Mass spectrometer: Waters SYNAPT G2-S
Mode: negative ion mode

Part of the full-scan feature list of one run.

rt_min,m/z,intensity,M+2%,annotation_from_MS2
2.61,271.025,2.0e3,-,
2.61,425.161,1.9e3,-,
2.61,267.121,1.6e3,-,
2.61,245.137,1.4e3,-,
2.67,201.112,5.0e4,-,
2.67,341.120,2.2e4,-,
2.67,343.135,1.3e4,-,
2.67,379.097,1.2e4,-,
2.67,455.147,6.0e3,-,
2.67,199.096,5.7e3,-,
2.67,237.073,2.7e3,-,
2.67,299.073,2.5e3,-,
2.67,347.130,2.4e3,-,
2.67,225.112,2.1e3,-,
2.67,411.122,1.7e3,-,
2.67,441.132,1.5e3,-,
2.67,409.107,1.4e3,-,
2.75,203.001,4.2e5,-,C7H7O5S-
2.75,345.151,1.4e5,-,
2.75,350.083,9.2e4,-,
2.75,123.045,4.5e4,-,
2.75,157.086,6.3e3,-,
2.75,239.089,6.0e3,-,
2.75,447.215,5.6e3,-,
2.75,469.126,5.4e3,-,
2.75,372.065,5.2e3,-,
2.75,349.146,5.0e3,-,
2.75,183.065,3.7e3,-,
2.75,419.185,3.2e3,-,
2.75,205.048,1.7e3,-,
2.80,151.040,2.2e4,-,
2.80,295.127,1.0e4,-,
2.80,363.124,7.0e3,-,
2.80,385.106,2.7e3,-,
2.80,495.176,2.0e3,-,
2.80,431.185,1.9e3,-,
2.80,254.994,1.5e3,-,
2.88,187.007,5.9e6,5,C7H7O4S-
2.88,107.050,4.9e5,-,
2.88,427.190,1.8e4,-,
2.88,182.082,2.8e3,-,
2.88,173.082,2.0e3,-,
2.94,150.056,1.2e6,-,C8H8NO2-
2.94,194.045,1.1e6,-,
2.94,273.005,1.4e4,-,
2.94,217.016,7.6e3,-,
2.94,137.024,6.2e3,-,
2.94,193.049,3.9e3,-,
3.00,203.001,5.2e4,-,C7H7O5S-
3.00,373.108,9.2e3,-,
3.00,123.045,7.3e3,-,
3.00,395.091,4.5e3,-,
3.00,195.065,2.4e3,-,
3.08,557.050,2.8e4,-,
3.08,375.124,2.1e4,-,
3.08,145.061,1.5e4,-,
3.08,401.136,1.4e4,-,
3.08,165.055,8.7e3,-,
3.08,401.175,7.7e3,-,
3.08,403.192,7.5e3,-,
3.08,447.217,7.0e3,-,
3.08,397.106,6.6e3,-,
3.08,343.135,5.3e3,-,
3.08,429.206,5.0e3,-,
3.08,383.093,4.7e3,-,
3.08,383.128,3.5e3,-,
3.08,287.147,1.8e3,-,
3.14,185.081,4.7e4,-,C9H13O4-
3.14,283.025,2.0e4,-,
3.14,459.142,6.3e3,-,
3.14,431.220,4.2e3,-,
3.14,203.070,2.9e3,-,
3.14,403.154,2.5e3,-,
3.14,171.102,1.9e3,-,
3.14,439.118,1.7e3,-,
3.22,212.001,1.0e4,-,
3.22,239.089,9.2e3,-,
3.22,497.231,6.8e3,-,
3.22,219.122,5.8e3,-,
3.22,243.122,4.7e3,-,
3.22,478.165,3.6e3,-,
3.22,357.114,3.0e3,-,
3.22,178.050,2.6e3,-,
3.22,435.085,1.7e3,-,
3.28,341.120,3.3e3,-,
3.28,273.041,2.2e3,-,
3.28,297.041,2.1e3,-,
3.28,393.113,1.8e3,-,
3.28,381.113,1.7e3,-,
3.28,429.131,1.6e3,-,
3.36,363.161,8.9e4,-,
3.36,439.154,3.2e4,-,
3.36,525.225,6.8e3,-,
3.36,236.091,6.2e3,-,
3.36,267.133,5.1e3,-,
3.36,441.168,3.2e3,-,
3.36,461.137,2.8e3,-,
3.36,275.020,2.5e3,-,
3.36,285.131,2.4e3,-,
3.36,259.025,2.2e3,-,
3.36,507.139,1.9e3,-,
3.36,303.051,1.7e3,-,
3.42,204.065,2.9e4,-,
3.42,193.050,5.3e3,-,
3.42,393.060,5.0e3,-,
3.42,369.078,4.5e3,-,
3.42,431.222,3.1e3,-,
3.42,195.065,1.8e3,-,
3.48,245.047,2.3e5,-,C10H13O5S-
3.48,361.145,7.7e3,-,
3.48,313.033,5.3e3,-,
3.48,453.169,4.5e3,-,
3.48,449.196,4.1e3,-,
3.48,253.105,1.7e3,-,
3.48,471.178,1.5e3,-,
3.48,371.091,1.5e3,-,
3.56,197.081,5.2e4,-,C10H13O4-
3.56,219.063,3.8e4,-,
3.56,153.092,1.5e4,-,
3.56,248.094,1.5e4,-,
3.56,425.176,3.9e3,-,
3.56,287.049,3.7e3,-,
3.56,135.045,3.5e3,-,
3.56,347.167,3.3e3,-,
3.56,208.061,2.8e3,-,
3.56,385.145,2.7e3,-,
3.56,281.032,2.2e3,-,
3.56,179.071,1.4e3,-,
3.61,387.197,1.0e4,-,
3.61,245.137,2.8e3,-,
3.61,455.184,2.1e3,-,
3.69,243.122,6.9e3,-,
3.69,207.063,6.3e3,-,
3.69,273.005,4.0e3,-,
3.69,141.092,3.1e3,-,
3.69,383.092,3.1e3,-,
3.69,309.040,1.7e3,-,
3.69,275.050,1.6e3,-,
3.75,313.089,7.7e3,-,
3.75,367.099,5.9e3,-,
3.75,343.136,4.2e3,-,
3.75,193.050,4.0e3,-,
3.75,381.113,3.2e3,-,
3.75,199.086,2.5e3,-,
3.75,362.149,1.6e3,-,
3.83,459.143,1.6e4,-,
3.83,325.089,1.4e4,-,
3.83,385.164,1.4e4,-,
3.83,481.125,6.3e3,-,
3.83,393.075,4.9e3,-,
3.83,447.216,2.8e3,-,
3.83,283.116,2.3e3,-,
3.83,445.201,2.2e3,-,
3.83,222.973,1.8e3,-,
3.83,383.166,1.8e3,-,
3.89,345.151,4.6e4,-,
3.89,413.136,7.5e3,-,
3.89,216.123,3.9e3,-,
3.89,263.088,3.3e3,-,
3.89,453.133,2.9e3,-,
3.89,137.024,2.4e3,-,
3.89,397.144,2.4e3,-,
3.89,289.163,2.0e3,-,
3.89,197.117,1.9e3,-,
3.89,377.140,1.9e3,-,
3.89,229.142,1.5e3,-,
3.95,359.130,1.2e4,-,
3.95,183.102,6.7e3,-,
3.95,427.116,6.3e3,-,
3.95,245.138,4.7e3,-,
3.95,457.128,3.5e3,-,
3.95,495.103,1.9e3,-,
3.95,247.154,1.6e3,-,
4.03,217.016,5.3e4,-,C8H9O5S-
4.03,425.138,1.9e4,-,
4.03,137.061,4.8e3,-,
4.03,261.042,2.6e3,-,
4.03,479.109,2.0e3,-,
4.08,401.176,7.6e3,-,
4.08,383.165,4.6e3,-,
4.16,345.151,6.6e4,-,
4.16,413.136,1.1e4,-,
4.16,265.105,3.8e3,-,
4.16,241.106,3.0e3,-,
4.16,231.032,2.1e3,-,
4.16,549.110,1.6e3,-,
4.16,242.995,1.5e3,-,
4.16,248.958,1.5e3,-,
4.22,447.180,5.0e3,-,
4.22,355.044,2.5e3,-,
4.22,469.161,1.7e3,-,
4.22,297.040,1.6e3,-,
4.30,485.157,5.7e4,-,
4.30,187.096,2.9e4,-,
4.30,209.078,1.6e4,-,C9H14NaO4-
4.30,125.097,4.9e3,-,
4.30,277.064,2.8e3,-,
4.30,427.190,2.6e3,-,
4.30,411.121,2.0e3,-,
4.36,527.239,1.5e4,-,
